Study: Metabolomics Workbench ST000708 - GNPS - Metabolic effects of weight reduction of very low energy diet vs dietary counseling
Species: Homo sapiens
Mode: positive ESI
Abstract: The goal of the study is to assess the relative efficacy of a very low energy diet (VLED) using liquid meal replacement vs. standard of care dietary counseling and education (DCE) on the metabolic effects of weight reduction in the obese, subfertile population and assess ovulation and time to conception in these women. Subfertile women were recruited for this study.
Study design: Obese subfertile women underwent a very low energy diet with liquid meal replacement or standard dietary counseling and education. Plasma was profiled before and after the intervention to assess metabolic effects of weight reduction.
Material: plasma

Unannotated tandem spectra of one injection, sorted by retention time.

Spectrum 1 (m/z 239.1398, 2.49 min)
mz,intensity
239.1402,100
197.0878,14
163.0720,13
105.0349,12
84.0848,11
169.1060,8
180.9778,7
154.0840,6
127.0514,6
155.0453,5
183.1193,5
110.0222,4
170.0853,3
170.0733,2
128.0301,2
114.0316,2
84.0508,2
59.0552,1

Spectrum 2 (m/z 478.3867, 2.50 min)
mz,intensity
88.1133,100
478.3824,97
418.1863,27
241.0301,11
209.0402,2

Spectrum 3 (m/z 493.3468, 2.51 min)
mz,intensity
484.8330,100
476.3101,82
493.3438,73
433.1560,54
433.1755,28
364.1804,23
406.2445,23
273.2409,13
89.0574,12
251.0497,12
476.2855,12
420.2503,11
485.3336,10
133.0854,10
57.0725,9
484.8723,8
307.1149,8
377.0957,7

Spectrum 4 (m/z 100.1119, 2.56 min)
mz,intensity
55.0573,100
100.1143,88
83.0874,81
53.0422,6
58.0682,6
55.0822,2
59.0635,1
54.8969,1

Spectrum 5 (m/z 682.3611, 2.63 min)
mz,intensity
682.3595,100
637.3029,19
581.2420,11
525.1838,3
622.1863,2
393.0829,1
680.1705,1
337.0163,1

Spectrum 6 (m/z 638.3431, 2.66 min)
mz,intensity
582.2438,100
526.1812,25
581.2394,15
525.1797,8
337.0226,7
393.0844,5
394.0898,5
470.1166,4
338.0262,3
469.1193,3
636.2714,2
621.3099,1

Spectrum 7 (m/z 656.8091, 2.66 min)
mz,intensity
639.3096,100
637.3016,98
640.3123,59
581.2402,39
583.2446,36
656.8068,26
584.2501,16
654.3301,14
638.3001,12
582.2476,12
525.1720,10
527.1921,9
616.1769,4
648.2899,4
337.0218,3
526.1818,3
528.1758,2
394.0874,2

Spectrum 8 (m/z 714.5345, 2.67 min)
mz,intensity
714.5327,100
283.2608,28
697.5082,19
654.0966,2
177.1120,1
133.0863,1
599.5030,1

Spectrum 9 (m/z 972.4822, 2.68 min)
mz,intensity
637.3010,100
654.3266,28
972.4766,17
581.2404,14
638.3055,10
655.3301,3
525.1779,2

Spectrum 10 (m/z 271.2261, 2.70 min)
mz,intensity
254.1489,100
252.9857,57
254.1286,43
210.9854,39
253.2079,29
208.0904,13
169.9763,12
142.0513,11

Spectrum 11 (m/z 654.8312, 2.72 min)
mz,intensity
638.3075,100
637.3030,59
582.2449,32
581.2396,31
525.1758,11
526.1818,7
337.0231,3
393.0856,3
469.1156,2

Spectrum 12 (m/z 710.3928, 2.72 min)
mz,intensity
710.3973,100
650.1331,36
637.3022,13
74.0975,9
637.3340,7
581.2401,5
614.1857,4
525.1743,3
588.1589,2
525.4186,2
588.2239,2
582.2794,2
530.1398,2
650.0842,1
590.1785,1
526.1906,1

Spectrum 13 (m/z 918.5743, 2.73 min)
mz,intensity
637.3021,100
918.5760,65
581.2393,26
525.1793,6
282.2762,4

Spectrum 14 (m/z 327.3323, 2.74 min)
mz,intensity
98.9855,100
174.9912,69
250.9976,46
309.2111,43
215.0253,31
251.0125,21
327.3367,21
251.0484,19
310.1775,15
153.0697,15
233.0356,14
228.0854,9
100.1104,9
310.3033,9
77.0414,8
310.2424,7
310.1455,7
152.0601,7

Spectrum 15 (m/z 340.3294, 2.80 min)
mz,intensity
59.0631,100
305.2547,13
102.0919,13
98.9769,9
298.3131,8
158.9994,8
102.1292,8
298.1577,8
219.9666,7
171.0300,7
136.9235,7
282.2857,6
171.0726,5
298.1683,5
239.1181,5
238.1381,5
121.0967,5
114.9622,4

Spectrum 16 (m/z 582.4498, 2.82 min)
mz,intensity
582.4561,100
283.2625,98
565.4299,28
133.0856,1
177.1105,1

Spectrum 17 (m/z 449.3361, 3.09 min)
mz,intensity
449.3391,100
59.0632,27
431.3499,16
367.2819,13
366.1664,12
328.9718,8
366.2262,5
284.9645,5
414.2837,4
389.0324,4
149.0221,4
59.0723,4
251.1395,3
391.1831,3
389.2613,3
368.3320,3
432.3568,2
389.0129,2

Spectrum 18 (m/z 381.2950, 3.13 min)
mz,intensity
381.2967,100
172.9435,14
260.9545,11
214.9885,5
216.9413,4
154.9315,3
200.9705,3
320.9807,3
260.9228,2
216.9802,2
261.0275,1
258.9741,1
88.1105,1
112.9226,1
214.9498,1
321.0099,1
214.9661,1
320.9693,1

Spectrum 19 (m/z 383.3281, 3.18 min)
mz,intensity
323.2234,100
383.3303,38
309.2096,2
341.2371,1
322.2012,1

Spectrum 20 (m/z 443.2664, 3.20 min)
mz,intensity
323.2247,100
309.2095,62
443.2653,50
383.2470,27
341.2300,2
365.2351,2
401.2554,1
322.2089,1

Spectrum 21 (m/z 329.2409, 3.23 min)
mz,intensity
329.2428,100
98.9849,40
174.9934,21
252.9972,19
251.0049,11
80.9758,4
269.1897,3
176.9825,2
312.2191,2
91.0570,1
213.1766,1
176.9904,1

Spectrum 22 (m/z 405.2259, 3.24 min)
mz,intensity
405.2284,100
323.2174,17
322.2174,3

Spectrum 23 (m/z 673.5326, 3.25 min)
mz,intensity
329.2425,100
673.5320,81
613.5021,25
367.2772,21
389.2589,8
613.5495,3
367.3176,2

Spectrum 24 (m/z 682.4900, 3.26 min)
mz,intensity
682.4905,100
664.4977,25
324.1841,16
338.1897,13
622.1746,10
430.2620,8
398.2349,7
327.2891,7
327.3159,7
324.1719,7
608.4478,7
338.2080,4
664.4658,3
664.5276,2

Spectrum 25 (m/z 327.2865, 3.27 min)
mz,intensity
327.2887,100
98.9840,28
174.9906,19
251.0047,18
215.0271,12
228.0942,4
271.2578,4
229.1078,3
57.0693,3
168.0568,3
153.0801,2
152.0679,2
250.9885,2
251.0442,2
233.0351,2
83.0883,2
268.1302,2
137.0209,1

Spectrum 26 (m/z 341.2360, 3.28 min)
mz,intensity
323.2240,100
152.0612,27
265.0571,15
229.0479,12
251.0435,10
151.0472,8
324.1776,5
281.2075,5
247.0458,5
265.0801,4
116.9503,3
166.0797,3
135.0807,3
229.0403,2
165.0708,2
127.0852,2
91.0573,1
323.2520,1

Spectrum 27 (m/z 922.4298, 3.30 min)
mz,intensity
922.4179,100
638.1514,53
594.1649,6
656.1525,5
638.1952,2
521.1388,2
594.1880,1

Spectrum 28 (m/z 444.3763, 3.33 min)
mz,intensity
444.3794,100
427.3786,59
324.2298,53
59.0629,20
323.2239,12
185.1145,12
427.2962,11
217.9650,11
384.2430,10
315.1765,9
427.3263,9
139.1127,8
309.2101,8
310.1999,6
59.0697,6
185.1238,4
111.0464,4
165.0909,4

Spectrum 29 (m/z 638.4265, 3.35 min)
mz,intensity
638.4241,100
582.2808,19
59.0627,17
578.1917,14
354.1823,8
353.1932,7
526.2224,5
629.9375,4
165.0311,2
581.2548,2
526.2086,2
241.0882,1
409.2412,1
166.0323,1

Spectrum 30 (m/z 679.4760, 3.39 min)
mz,intensity
619.1810,100
679.4793,81
618.1755,16
560.1680,12
618.1929,8
100.1126,8
184.0699,8
617.1740,5
558.1685,2
617.2153,2
